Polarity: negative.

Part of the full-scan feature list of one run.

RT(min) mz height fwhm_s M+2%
8.52 145.019 3.8e6 7 -
8.52 288.041 1.7e6 9 -
8.54 144.007 1.6e6 16 -
8.56 289.038 5.6e6 11 -
8.57 145.014 9.1e8 13 1
8.57 291.036 3.0e7 9 2
8.57 115.004 1.8e7 13 -
8.57 180.991 1.2e7 12 31
8.57 96.970 8.2e6 6 -
8.57 129.020 7.0e6 10 -
8.57 337.042 4.1e6 13 -
8.57 71.014 4.0e6 9 -
8.57 174.041 3.9e6 28 -
8.57 335.043 2.8e6 19 -
8.57 99.009 2.5e6 18 -
8.57 161.009 2.2e6 40 -
8.57 197.808 2.1e6 15 -
8.57 214.997 2.0e6 12 -
8.57 195.811 1.5e6 18 -
8.57 323.043 1.3e6 9 -
8.57 199.805 8.3e5 18 -
8.57 226.013 8.1e5 25 -
8.57 334.047 6.9e5 19 -
8.57 216.994 6.4e5 13 -
8.62 98.967 3.3e6 22 -
8.62 210.983 7.5e5 25 -
8.64 96.970 8.7e6 7 -
8.64 208.986 2.4e6 25 -
8.67 135.025 1.1e6 7 -
8.67 118.051 5.9e5 13 -
8.69 163.025 9.7e6 18 -
8.69 129.020 5.9e6 6 -
8.69 75.009 1.8e6 16 -
8.69 292.073 6.8e5 10 -
8.71 201.052 1.2e6 15 -
8.71 135.036 1.1e6 6 -
8.71 313.024 1.0e6 9 -
8.71 135.025 8.7e5 12 -
8.71 135.073 6.5e5 9 -
8.73 308.099 8.2e5 13 -
8.76 130.051 1.4e6 13 -
8.79 327.058 1.3e6 12 4
8.79 171.007 8.9e5 12 -
8.79 71.014 8.5e5 6 -
8.79 318.097 7.0e5 9 -
8.79 135.036 6.5e5 13 -
8.84 309.064 7.6e6 15 -
8.84 195.051 3.6e6 15 -
8.84 308.068 1.8e6 15 -
8.84 439.149 7.0e5 12 -
8.89 165.041 1.7e7 16 1
8.91 311.062 7.4e5 15 -
8.91 339.075 2.5e6 11 -
8.91 664.121 9.7e5 13 5
8.91 365.054 8.2e5 14 -
8.91 71.014 7.8e5 7 -
8.98 353.054 1.2e6 36 -
8.99 94.981 2.4e6 25 -
8.99 99.009 2.0e6 16 -
8.99 265.057 8.1e5 15 -
9.01 383.048 6.7e5 11 -
9.01 226.997 7.7e6 33 -
9.01 228.994 2.8e6 13 2
9.04 145.062 1.5e7 6 -
9.06 129.020 6.7e6 24 -
9.06 319.049 4.7e6 5 9
9.06 99.009 2.0e6 12 -
9.06 346.057 1.6e6 9 -
9.08 318.052 1.0e6 6 -
9.09 349.059 1.9e6 9 -
9.09 146.065 8.7e5 12 -
9.09 189.004 6.8e5 13 -
9.11 375.038 3.0e6 7 -
9.11 393.049 1.5e6 9 5
9.11 87.009 5.5e6 7 -
9.11 174.962 2.9e6 7 -
9.11 175.084 1.7e6 6 -
9.11 127.051 1.2e6 12 -
9.11 365.037 7.5e5 11 -
9.11 662.105 6.4e5 10 -
9.13 374.043 1.2e6 32 -
9.13 522.088 7.6e5 11 -
9.16 175.035 5.8e6 4 -
9.16 71.014 1.2e6 12 -
9.18 87.009 1.1e7 4 -
9.21 175.019 4.0e7 6 -
9.21 175.014 8.5e6 13 -
9.21 351.042 1.8e6 4 -
9.23 175.017 2.4e7 9 -
9.23 175.012 5.3e6 15 -
9.26 350.050 6.7e5 10 -
9.26 389.014 6.5e5 27 -
9.26 73.029 6.3e5 25 -
9.28 174.964 1.2e7 9 -
9.28 175.043 2.6e6 20 -
9.28 234.992 6.1e5 16 -
9.31 175.032 1.9e7 16 -
9.31 71.014 2.6e6 7 -
9.33 174.017 6.0e6 31 -
9.33 113.024 4.0e6 16 -
